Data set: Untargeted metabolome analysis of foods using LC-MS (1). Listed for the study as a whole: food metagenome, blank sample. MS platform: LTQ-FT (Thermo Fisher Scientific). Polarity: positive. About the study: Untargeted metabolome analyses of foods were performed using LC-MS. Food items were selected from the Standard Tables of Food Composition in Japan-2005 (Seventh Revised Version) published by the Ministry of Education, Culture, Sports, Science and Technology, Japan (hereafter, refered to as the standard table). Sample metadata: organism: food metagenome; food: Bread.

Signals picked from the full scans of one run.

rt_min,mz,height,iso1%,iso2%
61.91,589.446,3.3e5,39,8
61.91,525.378,3.2e5,31,-
61.91,1045.648,3.1e5,52,33
61.91,277.216,1.9e5,17,-
61.91,845.581,1.5e5,97,-
61.91,1015.688,1.4e5,64,-
61.91,1044.643,1.4e5,-,-
61.91,991.733,1.2e5,69,-
61.96,699.435,1.0e6,40,10
61.96,680.465,2.3e5,81,-
61.96,713.412,1.3e5,-,-
62.02,683.469,7.9e5,40,-
62.02,1029.676,4.6e5,60,-
62.02,353.229,3.5e5,20,-
62.02,719.406,1.4e5,36,21
63.27,379.295,2.3e5,24,-
64.64,316.284,8.2e5,20,2
65.08,480.353,1.4e5,27,5
65.43,316.284,6.7e5,20,2
66.50,536.334,4.1e5,29,6
66.94,298.274,2.3e5,20,3
67.22,661.488,4.9e5,40,8
67.22,348.274,2.9e5,22,-
67.22,683.469,2.7e5,38,-
67.22,699.435,2.7e5,39,9
67.22,353.229,1.9e5,17,-
67.22,715.406,1.6e5,38,53
67.22,313.237,1.5e5,20,-
67.40,512.334,1.9e5,28,6
67.51,536.334,2.7e5,27,-
67.73,318.300,3.3e6,20,2
67.93,205.143,2.4e5,13,-
68.24,300.289,8.6e5,20,2
68.24,552.329,1.8e5,28,-
68.31,512.334,1.1e6,28,5
68.44,313.237,1.2e5,21,-
68.73,538.350,6.9e5,30,6
69.08,300.289,6.4e5,19,2
69.08,552.329,1.2e5,31,-
71.52,328.248,1.8e5,19,-
